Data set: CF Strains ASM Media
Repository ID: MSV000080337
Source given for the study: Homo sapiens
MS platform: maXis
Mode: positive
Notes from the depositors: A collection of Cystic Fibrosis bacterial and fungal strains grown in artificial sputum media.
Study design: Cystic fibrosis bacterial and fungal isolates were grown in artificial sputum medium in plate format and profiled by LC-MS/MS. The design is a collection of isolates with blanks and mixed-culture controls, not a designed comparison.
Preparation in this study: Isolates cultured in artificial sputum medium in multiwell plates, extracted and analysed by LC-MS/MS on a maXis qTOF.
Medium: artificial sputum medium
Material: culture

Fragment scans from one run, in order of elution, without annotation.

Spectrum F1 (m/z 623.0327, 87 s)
strong (>30%): 289.9395 477.9899 540.0054 558.0195 623.0300
medium (5-30%): 136.8862 175.0367 188.0732 247.9327 331.9599 353.9532 363.3855 386.9225 393.9693 415.9696 416.0048 457.9787 459.9974 471.1187 476.0000 512.8910 621.0195

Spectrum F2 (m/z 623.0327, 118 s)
strong (>30%): 413.9746 475.9814 477.9844 540.0075 558.0123 623.0305
medium (5-30%): 168.1346 247.9341 249.9853 269.9352 270.9868 296.9487 309.9438 331.9604 411.9770 415.9771 455.9900 457.9806 495.9913 539.8979 541.0110 576.2776

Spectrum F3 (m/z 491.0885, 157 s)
strong (>30%): 152.0567
medium (5-30%): 112.0567 127.0864 146.0587 153.0611 164.0943 171.0805 182.0889 187.0687 224.0823 233.0890 262.1223 276.1701 300.1361 318.1307 326.7859 341.0021 342.9980 348.2122 385.1067 411.1782 485.2738

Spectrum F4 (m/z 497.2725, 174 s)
strong (>30%): 230.1117
medium (5-30%): 83.0620 130.0528 133.0623 136.0785 144.0862 148.0622 155.0826 185.0924 187.0882 205.1017 240.1404 265.1213 304.1137 329.1951 339.1588 343.1497 360.1652 369.1615 438.2295 495.2448 497.2667

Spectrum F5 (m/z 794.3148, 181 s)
strong (>30%): 794.3182
medium (5-30%): 129.1045 179.0972 209.0560 218.8613 251.1023 254.0783 255.9989 262.1193 307.0320 319.0243 351.1974 414.1991 433.1832 475.1015 482.1641 494.3085 510.6028 538.2365 551.1754 578.8000 624.7114

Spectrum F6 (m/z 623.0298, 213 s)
strong (>30%): 101.0699 188.1551 244.1362 258.2075 274.9399 396.2344 475.9908 477.9937 510.7372 512.8373 539.9992 541.0236 558.0114 567.2322 623.0375
medium (5-30%): 151.0861 157.0569 210.0875 245.0751 279.1412 375.1543 396.1819

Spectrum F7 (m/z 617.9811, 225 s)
strong (>30%): 84.0848 86.0962 112.0923 120.0852 194.0684 227.1755 244.0894 244.1282 268.1325 284.1952 298.1383 315.1655 320.1275 341.1806 342.1894 357.1374 368.2633 433.2182 475.2394 484.7726 509.2015 558.7701

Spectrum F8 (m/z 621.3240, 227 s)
strong (>30%): 120.0847 189.1262 244.1260 258.1444 263.1016 286.1406 320.1267 331.9466 387.2005 433.2094 477.9860 540.0068 558.0222
medium (5-30%): 273.7638 292.9273 321.1234 371.2280 377.1822 399.2303 405.2127 541.0067 621.3260

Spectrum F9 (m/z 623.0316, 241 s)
strong (>30%): 95.0667 230.1124 235.1463 245.1292 263.1340 360.1862 455.9837 476.0058 477.9904 540.0042 541.0253 558.0118 623.0281
medium (5-30%): 130.0730 145.0922 146.0659 181.0550 181.0978 198.1243 267.1085 522.7660 593.2744

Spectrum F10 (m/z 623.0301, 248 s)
strong (>30%): 373.9552 393.9722 456.9796 475.9969 477.9921 540.0054 623.0247
medium (5-30%): 143.1187 185.0918 198.1269 223.9364 226.1042 352.9388 413.9745 436.2579 455.9843 469.2782 476.9221 478.0431 493.2433 558.0222 558.0303

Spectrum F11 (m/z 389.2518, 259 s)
strong (>30%): 389.2540
medium (5-30%): 102.0918 120.0810 120.0974 123.1246 149.0239 156.1019 158.1101 163.0496 164.9282 168.9708 197.0767 203.1050 206.0934 216.1273 217.0654 220.8982 234.1862 287.2029 306.9242 315.1873 327.0810

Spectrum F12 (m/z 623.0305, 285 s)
strong (>30%): 116.0304 143.1188 159.1138 185.9557 273.8824 289.9396 305.3589 329.9499 369.0768 395.9901 415.9748 455.9825 456.0483 477.9875 479.0029 484.9528 492.0526 540.0045 541.0082 558.0222 558.0850 623.0318
